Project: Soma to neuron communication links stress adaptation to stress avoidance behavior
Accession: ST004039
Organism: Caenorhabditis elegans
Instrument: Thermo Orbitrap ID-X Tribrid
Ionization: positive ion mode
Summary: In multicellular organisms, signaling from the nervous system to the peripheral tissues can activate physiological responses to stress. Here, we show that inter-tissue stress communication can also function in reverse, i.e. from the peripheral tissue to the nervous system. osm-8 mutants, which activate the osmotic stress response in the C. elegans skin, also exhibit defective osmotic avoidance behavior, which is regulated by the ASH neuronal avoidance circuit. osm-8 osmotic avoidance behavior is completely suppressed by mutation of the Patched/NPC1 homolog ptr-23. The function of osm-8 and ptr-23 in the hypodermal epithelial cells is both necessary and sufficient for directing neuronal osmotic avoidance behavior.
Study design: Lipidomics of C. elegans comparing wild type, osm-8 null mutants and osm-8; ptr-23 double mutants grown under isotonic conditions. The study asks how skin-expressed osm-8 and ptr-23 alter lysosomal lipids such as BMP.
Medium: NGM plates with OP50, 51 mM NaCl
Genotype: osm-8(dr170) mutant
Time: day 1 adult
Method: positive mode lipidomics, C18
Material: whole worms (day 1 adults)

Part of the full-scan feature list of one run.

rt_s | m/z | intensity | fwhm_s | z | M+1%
237 | 584.4732 | 2.5e5 | 49 | - | -
237 | 900.5591 | 2.0e5 | 27 | - | -
237 | 484.4359 | 1.8e5 | 62 | - | -
237 | 468.4410 | 1.6e5 | 96 | - | -
237 | 542.4780 | 1.1e5 | 40 | - | -
237 | 812.5435 | 1.1e5 | 17 | - | -
238 | 657.7570 | 4.5e5 | 6 | 3 | 136
238 | 828.5386 | 4.4e5 | 44 | - | -
238 | 986.1318 | 4.3e5 | 6 | 2 | 135
238 | 256.2635 | 2.7e5 | 82 | - | -
238 | 1071.2071 | 2.4e5 | 9 | - | -
238 | 270.2792 | 2.3e5 | 6 | - | -
238 | 714.1389 | 2.1e5 | 9 | - | -
238 | 680.4501 | 1.7e5 | 8 | - | -
238 | 973.1421 | 1.7e5 | 21 | 2 | 113
238 | 688.9556 | 1.5e5 | 9 | - | -
238 | 536.1068 | 1.3e5 | 6 | - | -
238 | 834.5501 | 1.2e5 | 15 | - | -
238 | 382.2436 | 1.1e5 | 21 | - | -
240 | 676.4183 | 7.3e5 | 12 | 1 | 35
240 | 678.4348 | 3.7e5 | 8 | 1 | 35
240 | 512.4673 | 3.4e5 | 6 | - | -
240 | 592.3968 | 3.3e5 | 6 | - | -
240 | 762.4910 | 1.9e5 | 9 | - | -
240 | 569.6713 | 1.7e5 | 11 | - | -
240 | 632.3917 | 1.7e5 | 30 | - | -
240 | 714.8080 | 1.4e5 | 9 | - | -
240 | 703.4743 | 1.2e5 | 6 | - | -
241 | 712.4546 | 5.2e5 | 15 | 1 | 47
241 | 714.4715 | 5.0e5 | 15 | 1 | 39
241 | 622.4078 | 4.2e5 | 9 | 1 | 47
241 | 508.3394 | 3.4e5 | 12 | - | -
241 | 832.5339 | 2.5e5 | 20 | 1 | 45
241 | 776.5070 | 1.9e5 | 11 | - | -
241 | 498.4517 | 1.5e5 | 55 | - | -
241 | 790.5230 | 1.4e5 | 40 | - | -
241 | 905.5585 | 1.1e5 | 11 | - | -
243 | 550.3866 | 7.4e5 | 6 | - | -
243 | 353.3414 | 5.0e5 | 52 | 1 | 29
243 | 452.3136 | 4.1e5 | 6 | - | -
243 | 826.5229 | 2.9e5 | 43 | - | -
243 | 882.5481 | 1.5e5 | 30 | - | -
243 | 342.2275 | 1.1e5 | 173 | - | -
244 | 870.5487 | 6.4e5 | 49 | 1 | 56
244 | 726.4705 | 5.0e5 | 9 | 1 | 37
244 | 618.3762 | 4.5e5 | 12 | 1 | 38
244 | 855.5575 | 2.9e5 | 49 | - | -
244 | 668.4133 | 2.4e5 | 6 | - | -
244 | 744.4802 | 2.0e5 | 29 | - | -
244 | 365.3412 | 1.2e5 | 18 | - | -
244 | 820.5131 | 1.0e5 | 17 | - | -
246 | 951.1289 | 1.0e6 | 17 | 2 | 117
246 | 852.5382 | 9.1e5 | 14 | 1 | 54
246 | 588.4469 | 8.9e5 | 9 | 1 | 34
246 | 501.3422 | 8.1e5 | 6 | - | -
246 | 634.4220 | 8.1e5 | 18 | 3 | 117
246 | 441.3210 | 6.7e5 | 8 | - | -
246 | 1069.6818 | 6.1e5 | 8 | 1 | 60
246 | 535.3444 | 5.3e5 | 6 | 1 | 44
246 | 814.5230 | 5.0e5 | 35 | 1 | 50
246 | 454.3298 | 4.7e5 | 5 | - | -
246 | 331.2057 | 4.6e5 | 8 | - | -
246 | 384.3473 | 3.8e5 | 8 | - | -
246 | 381.2998 | 3.6e5 | 8 | - | -
246 | 544.3844 | 3.4e5 | 8 | - | -
246 | 476.3196 | 3.2e5 | 17 | - | -
246 | 496.4207 | 3.1e5 | 52 | - | -
246 | 560.4155 | 2.8e5 | 6 | - | -
246 | 476.5697 | 2.6e5 | 8 | - | -
246 | 816.5390 | 2.6e5 | 23 | 1 | 48
246 | 440.4098 | 2.4e5 | 11 | - | -
246 | 566.3447 | 2.4e5 | 8 | - | -
246 | 602.4627 | 2.2e5 | 8 | - | -
246 | 878.5540 | 1.5e5 | 30 | - | -
246 | 295.2996 | 1.3e5 | 12 | - | -
246 | 472.4359 | 1.2e5 | 27 | - | -
247 | 431.3367 | 7.2e5 | 8 | - | -
247 | 476.3945 | 5.5e5 | 8 | - | -
247 | 452.3945 | 3.1e5 | 50 | - | -
247 | 872.5635 | 2.9e5 | 55 | 1 | 52
247 | 476.0681 | 2.5e5 | 14 | - | -
247 | 474.3789 | 1.4e5 | 6 | - | -
247 | 832.5690 | 1.2e5 | 12 | - | -
247 | 862.5055 | 1.1e5 | 15 | - | -
247 | 367.2267 | 9.7e4 | 6 | - | -
247 | 350.2537 | 9.6e4 | 47 | - | -
249 | 700.4547 | 9.3e5 | 8 | 1 | 46
249 | 772.5122 | 2.4e5 | 37 | 1 | 46
249 | 770.4963 | 2.0e5 | 15 | - | -
249 | 580.3599 | 1.7e5 | 8 | - | -
249 | 835.5317 | 1.5e5 | 37 | - | -
250 | 567.3640 | 5.8e5 | 6 | 2 | 53
250 | 854.5540 | 5.6e5 | 49 | - | -
250 | 1133.7209 | 5.2e5 | 8 | 1 | 67
250 | 450.7709 | 4.9e5 | 8 | 2 | 66
250 | 840.5167 | 4.7e5 | 8 | 1 | 58
250 | 728.4867 | 2.4e5 | 14 | 1 | 49
250 | 738.4701 | 1.6e5 | 9 | - | -
250 | 844.5703 | 1.5e5 | 17 | - | -
250 | 532.4208 | 9.9e4 | 11 | - | -
250 | 1023.1497 | 9.6e4 | 14 | - | -
252 | 858.5272 | 5.2e5 | 9 | 1 | 57
252 | 509.3444 | 3.9e5 | 9 | - | -
252 | 1080.6678 | 3.1e5 | 14 | 2 | 68
252 | 750.4911 | 3.1e5 | 6 | - | -
252 | 504.3894 | 2.3e5 | 8 | - | -
252 | 616.3665 | 2.2e5 | 8 | - | -
252 | 720.4462 | 1.9e5 | 17 | 3 | 131
252 | 716.4863 | 1.6e5 | 11 | - | -
252 | 777.1627 | 1.6e5 | 14 | - | -
252 | 540.8372 | 1.3e5 | 9 | - | -
253 | 846.5490 | 2.9e5 | 55 | 1 | 51
253 | 395.3517 | 1.9e5 | 17 | - | -
253 | 408.3683 | 1.7e5 | 59 | - | -
253 | 810.4915 | 1.4e5 | 29 | - | -
253 | 255.1955 | 1.0e5 | 75 | - | -
253 | 374.2902 | 9.8e4 | 18 | - | -
255 | 868.0597 | 6.5e5 | 14 | - | -
255 | 434.0321 | 3.0e5 | 14 | - | -
255 | 347.2260 | 1.6e5 | 52 | - | -
255 | 704.4869 | 1.5e5 | 12 | - | -
255 | 434.2832 | 1.4e5 | 11 | - | -
256 | 521.6571 | 9.3e5 | 8 | 3 | 87
256 | 702.4704 | 4.0e5 | 11 | 1 | 45
256 | 391.7456 | 2.4e5 | 5 | - | -
256 | 860.5654 | 1.8e5 | 29 | - | -
256 | 538.3865 | 1.8e5 | 9 | - | -
256 | 804.5384 | 1.7e5 | 18 | 1 | 49
256 | 758.4972 | 1.6e5 | 46 | - | -
256 | 474.3060 | 1.1e5 | 44 | - | -
256 | 377.3414 | 1.1e5 | 23 | - | -
256 | 496.4357 | 1.0e5 | 24 | - | -
258 | 606.3762 | 6.6e5 | 8 | 1 | 29
258 | 840.5385 | 3.4e5 | 41 | 1 | 57
258 | 690.4702 | 2.8e5 | 14 | 1 | 43
258 | 814.5594 | 2.7e5 | 20 | 1 | 53
258 | 1080.1659 | 2.4e5 | 15 | - | -
258 | 938.5763 | 2.0e5 | 9 | 2 | 157
258 | 1030.1580 | 1.6e5 | 21 | 2 | 144
258 | 454.3890 | 1.4e5 | 12 | - | -
258 | 776.5439 | 1.2e5 | 20 | - | -
258 | 622.3706 | 1.1e5 | 6 | - | -
258 | 526.4830 | 1.0e5 | 50 | - | -
258 | 481.4251 | 1.0e5 | 27 | - | -
260 | 834.5279 | 2.6e5 | 35 | - | -
260 | 995.5926 | 2.6e5 | 12 | 2 | 135
260 | 829.5420 | 2.5e5 | 12 | - | -
260 | 752.1493 | 2.0e5 | 8 | - | -
260 | 687.1073 | 1.7e5 | 17 | - | -
260 | 658.4080 | 1.6e5 | 14 | - | -
260 | 564.6149 | 1.6e5 | 6 | - | -
260 | 1127.7206 | 1.6e5 | 6 | 2 | 189
260 | 718.4652 | 1.6e5 | 11 | - | -
260 | 792.5385 | 1.6e5 | 17 | - | -
260 | 606.9018 | 1.5e5 | 8 | - | -
260 | 664.0643 | 1.4e5 | 12 | 3 | 99
260 | 564.3635 | 1.4e5 | 6 | - | -
260 | 379.3570 | 1.2e5 | 21 | - | -
260 | 687.7762 | 1.2e5 | 15 | - | -
260 | 378.2705 | 1.0e5 | 6 | - | -
260 | 848.5647 | 9.7e4 | 15 | - | -
260 | 743.8244 | 9.6e4 | 17 | - | -
261 | 752.4848 | 4.6e5 | 11 | - | -
261 | 796.5118 | 4.3e5 | 14 | 1 | 43
261 | 398.3992 | 4.0e5 | 8 | - | -
261 | 830.5547 | 3.6e5 | 26 | - | -
261 | 842.5546 | 3.2e5 | 29 | 1 | 51
261 | 708.4446 | 1.4e5 | 6 | - | -
261 | 816.5171 | 1.3e5 | 9 | 1 | 74
261 | 602.3808 | 1.3e5 | 6 | - | -
261 | 808.5321 | 1.3e5 | 11 | 3 | 93
261 | 664.4552 | 1.2e5 | 14 | - | -
261 | 746.4935 | 1.2e5 | 21 | - | -
261 | 309.2059 | 1.1e5 | 399 | - | -
263 | 608.3925 | 2.9e5 | 8 | - | -
263 | 342.3003 | 1.8e5 | 8 | - | -
263 | 654.3322 | 1.8e5 | 8 | - | -
263 | 1031.1609 | 1.5e5 | 14 | - | -
263 | 364.3431 | 1.1e5 | 6 | - | -
264 | 444.3684 | 8.1e5 | 8 | 1 | 29
264 | 421.2923 | 2.8e5 | 6 | - | -
264 | 945.5847 | 2.6e5 | 12 | 2 | 115
264 | 287.1853 | 2.4e5 | 12 | - | -
264 | 486.4153 | 2.3e5 | 8 | - | -
264 | 760.5121 | 1.3e5 | 47 | - | -
264 | 858.5845 | 1.3e5 | 23 | - | -
266 | 496.3398 | 3.6e5 | 8 | - | -
266 | 822.5279 | 1.7e5 | 55 | 1 | 49
266 | 798.4925 | 9.9e4 | 20 | - | -
266 | 730.5027 | 9.8e4 | 8 | - | -
267 | 355.2268 | 5.9e5 | 8 | - | -
267 | 786.5280 | 2.7e5 | 43 | - | -
267 | 874.5803 | 2.2e5 | 17 | 1 | 51
267 | 630.7254 | 1.1e5 | 12 | 3 | 107
267 | 786.4926 | 1.1e5 | 23 | - | -
267 | 660.4233 | 1.0e5 | 8 | - | -
269 | 884.5644 | 2.6e5 | 61 | 1 | 59
269 | 431.3842 | 2.3e5 | 53 | - | -
269 | 726.4704 | 2.3e5 | 6 | - | -
269 | 480.3168 | 9.8e4 | 30 | - | -
